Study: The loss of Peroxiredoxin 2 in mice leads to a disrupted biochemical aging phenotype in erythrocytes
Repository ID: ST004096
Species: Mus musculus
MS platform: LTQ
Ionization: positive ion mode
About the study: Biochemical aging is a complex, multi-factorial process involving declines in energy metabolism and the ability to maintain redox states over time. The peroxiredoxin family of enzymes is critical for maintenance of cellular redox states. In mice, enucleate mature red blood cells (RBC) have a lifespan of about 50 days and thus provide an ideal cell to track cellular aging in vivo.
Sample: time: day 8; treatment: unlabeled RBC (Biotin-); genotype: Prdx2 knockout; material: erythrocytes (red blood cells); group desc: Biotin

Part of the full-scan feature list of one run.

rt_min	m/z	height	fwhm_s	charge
4.80	368.3	7.9e3	10	-
4.80	350.3	7.7e3	3	-
4.80	272.1	7.0e4	2	-
4.80	672.0	6.2e4	2	-
4.80	861.2	5.6e4	2	1
4.80	583.2	5.5e4	4	-
4.80	255.3	4.9e4	4	-
4.80	567.4	3.7e4	2	-
4.80	266.3	3.6e4	2	-
4.80	577.7	2.6e4	2	-
4.80	273.2	2.3e4	2	-
4.80	390.6	2.0e4	2	-
4.80	857.4	1.6e4	2	-
4.81	577.1	7.0e4	2	-
4.81	861.8	5.4e4	2	-
4.81	574.7	5.0e4	3	-
4.81	277.1	1.6e4	8	-
4.81	373.7	1.1e4	6	-
4.82	893.6	6.9e4	2	-
4.82	589.7	5.6e4	2	-
4.82	888.1	2.2e4	3	-
4.82	884.6	1.9e4	6	-
4.82	365.4	9.7e3	6	-
4.82	723.4	6.4e4	1	-
4.82	603.3	6.0e4	3	-
4.82	712.8	5.0e4	2	-
4.82	584.2	4.6e4	6	-
4.82	524.4	3.5e4	4	-
4.82	877.2	3.3e4	2	-
4.82	884.0	3.0e4	3	-
4.82	528.3	2.8e4	2	-
4.82	447.4	1.7e4	5	-
4.82	879.5	8.7e3	3	-
4.83	536.6	7.2e4	2	-
4.83	621.7	7.0e4	4	-
4.83	741.1	5.4e4	3	1
4.83	927.8	4.3e4	3	-
4.83	526.8	2.3e4	2	-
4.83	519.4	2.0e4	3	-
4.83	140.2	1.2e4	4	-
4.84	767.7	4.7e4	1	-
4.84	282.2	3.0e4	2	-
4.84	534.5	2.9e4	3	-
4.84	739.5	2.6e4	4	-
4.84	525.5	2.4e4	2	-
4.84	552.8	2.1e4	3	-
4.84	531.2	1.0e4	3	-
4.84	648.2	6.6e4	2	-
4.84	636.5	5.8e4	2	-
4.84	959.8	5.5e4	8	1
4.84	546.6	4.9e4	2	-
4.84	768.8	4.0e4	2	-
4.84	760.0	3.8e4	2	-
4.84	540.4	3.7e4	4	-
4.84	560.4	3.6e4	3	-
4.84	953.8	1.4e4	2	-
4.84	439.4	1.4e4	7	-
4.84	972.3	1.3e4	5	-
4.85	655.7	7.1e4	2	-
4.85	651.3	6.5e4	2	-
4.85	793.4	6.0e4	2	1
4.85	557.3	5.1e4	2	-
4.85	969.1	3.8e4	2	-
4.85	578.5	3.2e4	3	-
4.85	579.6	2.6e4	3	-
4.85	156.3	1.0e4	5	-
4.86	526.2	5.4e4	2	-
4.86	585.2	3.5e4	2	-
4.86	578.1	3.4e4	4	-
4.86	923.5	1.6e4	2	-
4.86	922.2	1.5e4	3	-
4.86	603.4	6.4e4	1	-
4.86	693.5	5.9e4	3	-
4.86	290.3	5.2e4	1	-
4.86	831.9	5.1e4	2	-
4.86	597.2	5.0e4	2	-
4.86	609.5	4.6e4	2	-
4.86	707.8	4.5e4	2	-
4.86	329.6	3.8e4	4	-
4.86	841.4	3.8e4	2	1
4.86	461.2	3.8e4	2	-
4.86	833.3	3.7e4	7	1
4.86	943.3	3.0e4	2	-
4.86	454.0	2.7e4	3	-
4.86	548.4	1.2e4	2	-
4.86	435.4	9.8e3	2	-
4.87	858.2	5.1e4	2	-
4.87	859.3	4.7e4	2	-
4.87	733.0	3.9e4	3	-
4.87	867.2	3.1e4	1	-
4.87	741.6	2.3e4	2	-
4.87	956.3	2.2e4	4	1
4.87	730.5	2.1e4	4	-
4.87	459.3	1.8e4	4	-
4.87	533.3	1.5e4	5	-
4.87	386.4	1.4e4	3	-
4.87	460.2	1.4e4	5	-
4.88	631.7	6.5e4	2	-
4.88	987.1	2.8e4	2	-
4.88	572.4	1.5e4	3	-
